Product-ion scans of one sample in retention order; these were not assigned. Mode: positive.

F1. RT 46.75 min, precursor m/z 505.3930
97.0084:100
214.0144:74
411.3640:91
421.4148:96
487.5285:242
488.4952:999

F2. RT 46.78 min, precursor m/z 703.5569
184.0102:999
184.9733:301
185.9954:101
365.3269:14
484.2453:19
485.3033:33
643.4666:21
644.5255:36
685.5967:212
686.5113:19

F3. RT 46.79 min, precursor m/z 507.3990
323.2849:238
338.3587:436
391.3807:252
409.3740:999
433.2491:441
447.3803:402
451.3539:251
477.3701:248
488.3072:450
489.4765:750

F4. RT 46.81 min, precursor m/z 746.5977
183.9463:999
184.9706:46
364.3429:177
383.2162:78
547.2316:34
605.5661:130
623.6577:20
689.5293:21
728.6896:84
729.5839:49

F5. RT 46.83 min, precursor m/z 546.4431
248.2832:362
280.2835:391
363.3766:372
416.3240:478
448.3778:999
472.1249:374
488.3017:542
490.3767:539
528.8831:595
529.5497:341

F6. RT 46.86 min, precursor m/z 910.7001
282.9863:187
648.6166:433
649.5705:182
650.6210:999
692.4277:312
693.4279:175
825.7051:174
850.3818:277
892.6669:220
910.6991:424

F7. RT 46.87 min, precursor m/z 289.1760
161.1813:763
163.1031:952
171.1772:713
173.1489:699
215.1838:999
227.2090:855
233.2530:420
248.1173:793
253.1992:483
272.1390:802

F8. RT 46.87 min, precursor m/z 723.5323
146.9798:140
184.0709:27
500.4751:25
518.4861:27
540.4673:999
664.4582:385
723.5333:37

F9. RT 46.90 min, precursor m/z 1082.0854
694.3246:370
713.1129:282
756.5269:300
835.7767:249
899.5642:256
991.5985:471
1002.1355:303
1024.0048:442
1040.8047:999
1046.9115:572

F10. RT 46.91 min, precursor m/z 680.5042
124.9980:23
184.0706:999
185.0742:282
186.0749:127

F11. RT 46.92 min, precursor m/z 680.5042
184.0778:530
185.0742:999
286.7252:286
500.4682:802
507.4056:670
534.0494:656
556.3170:571
576.6111:766
661.9021:551
665.3005:782

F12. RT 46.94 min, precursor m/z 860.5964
184.1442:577
518.6919:469
675.5618:377
677.5264:329
697.3358:682
760.5676:326
800.7017:450
801.8004:323
842.5780:697
843.6416:999

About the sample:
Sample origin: Homo sapiens
Mass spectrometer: LTQ Orbitrap Velos
Extract: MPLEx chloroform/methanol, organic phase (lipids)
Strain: Calu-3
Time: 12 h
Material: cultured lung cells, lipid extract
Method: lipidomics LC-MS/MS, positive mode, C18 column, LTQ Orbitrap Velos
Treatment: pandemic H1N1 influenza virus (Cal04)
Project: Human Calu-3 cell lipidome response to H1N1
